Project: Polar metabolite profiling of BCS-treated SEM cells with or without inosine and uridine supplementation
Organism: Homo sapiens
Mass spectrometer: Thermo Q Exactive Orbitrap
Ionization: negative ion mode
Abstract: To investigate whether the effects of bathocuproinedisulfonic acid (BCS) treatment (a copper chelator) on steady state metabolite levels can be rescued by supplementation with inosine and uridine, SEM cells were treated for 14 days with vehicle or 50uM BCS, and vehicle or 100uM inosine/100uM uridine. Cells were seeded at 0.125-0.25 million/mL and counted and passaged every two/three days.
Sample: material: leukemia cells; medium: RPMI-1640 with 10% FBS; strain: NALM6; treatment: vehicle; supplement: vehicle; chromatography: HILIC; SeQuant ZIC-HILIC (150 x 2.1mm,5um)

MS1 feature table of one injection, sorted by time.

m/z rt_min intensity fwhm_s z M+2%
163.075 10.74 7.4e4 19 - -
366.039 10.74 6.6e4 6 - -
239.004 10.76 3.2e5 40 - -
427.073 10.76 2.1e5 27 - -
336.327 10.76 8.6e4 6 - -
351.056 10.76 8.1e4 11 - -
403.031 10.76 7.5e4 15 - -
162.021 10.76 7.2e4 19 - -
233.155 10.76 6.6e4 21 - -
578.960 10.78 2.9e5 22 - -
479.086 10.78 1.2e5 16 - -
95.014 10.78 7.4e4 8 - -
603.991 10.78 6.2e4 5 - -
160.026 10.78 5.7e4 8 - -
365.035 10.80 3.5e5 20 - -
482.047 10.80 3.3e5 13 - -
197.997 10.80 1.3e5 32 - -
181.015 10.80 9.1e4 12 - -
156.031 10.80 9.0e4 59 - -
380.092 10.80 7.7e4 8 - -
465.070 10.80 7.2e4 16 - -
311.062 10.80 6.9e4 7 - -
525.053 10.82 2.5e5 18 - -
467.085 10.82 1.5e5 25 - -
410.102 10.82 1.3e5 23 - -
291.053 10.82 1.1e5 21 - -
230.000 10.82 9.0e4 8 - -
115.078 10.82 9.0e4 25 - -
321.027 10.82 9.0e4 18 - -
558.113 10.82 8.5e4 20 - -
87.009 10.84 1.0e6 15 - -
96.960 10.84 8.2e5 18 - -
523.074 10.84 4.2e5 55 1 -
285.025 10.84 3.4e5 20 - -
439.034 10.84 2.7e5 13 - -
193.036 10.84 2.3e5 16 - -
343.031 10.84 1.8e5 16 - -
205.036 10.84 1.7e5 14 - -
407.063 10.84 1.6e5 49 - -
929.303 10.84 1.1e5 14 - -
124.042 10.84 8.8e4 16 - -
453.993 10.84 8.2e4 14 - -
426.070 10.86 1.4e6 39 - -
483.043 10.86 1.3e6 14 1 -
495.043 10.86 4.8e5 16 - -
371.539 10.86 3.6e5 12 - -
744.086 10.86 3.6e5 16 1 -
440.998 10.86 3.1e5 14 - -
477.069 10.86 2.7e5 41 - -
312.008 10.86 2.6e5 29 - -
337.022 10.86 1.6e5 18 - -
313.020 10.86 1.3e5 12 - -
392.053 10.86 1.3e5 28 - -
421.007 10.86 1.2e5 42 - -
171.104 10.86 1.1e5 57 - -
143.073 10.86 1.1e5 21 - -
179.021 10.86 8.5e4 8 - -
257.030 10.86 7.5e4 19 - -
461.016 10.86 7.0e4 8 - -
273.061 10.86 6.5e4 8 - -
408.059 10.88 5.9e5 28 - -
485.060 10.88 4.3e5 9 - -
353.053 10.88 2.6e5 9 - -
410.960 10.88 1.5e5 11 - -
439.018 10.88 1.4e5 40 - -
441.069 10.88 1.3e5 14 - -
280.039 10.88 1.3e5 16 - -
494.047 10.88 1.2e5 21 - -
178.016 10.88 5.7e4 15 - -
393.048 10.90 4.7e5 18 - -
395.027 10.90 2.2e5 18 - -
254.979 10.90 1.6e5 28 - -
417.052 10.90 1.4e5 13 - -
522.078 10.90 1.2e5 36 - -
269.040 10.90 8.5e4 15 - -
428.074 10.90 7.2e4 6 - -
154.001 10.90 7.0e4 16 - -
174.965 10.90 7.0e4 12 - -
100.988 10.92 4.9e5 15 - -
426.057 10.92 4.7e5 13 - -
425.072 10.92 4.1e5 34 - -
497.059 10.92 2.4e5 9 - -
479.049 10.92 8.5e4 11 - -
124.005 10.92 5.6e4 14 - -
279.036 10.94 1.2e6 15 - -
313.004 10.94 9.9e5 35 - -
409.099 10.94 7.9e5 21 - -
390.982 10.94 1.7e5 39 - -
283.067 10.94 1.4e5 16 - -
441.050 10.94 1.3e5 13 - -
505.083 10.94 1.3e5 29 - -
112.014 10.94 8.6e4 7 - -
318.979 10.94 8.2e4 12 - -
486.062 10.94 7.4e4 6 - -
365.017 10.96 4.6e5 12 1 -
76.970 10.96 4.2e5 107 - -
232.015 10.96 3.5e5 14 - -
336.057 10.96 2.5e5 28 - -
443.013 10.96 1.4e5 12 - -
175.018 10.96 1.4e5 22 - -
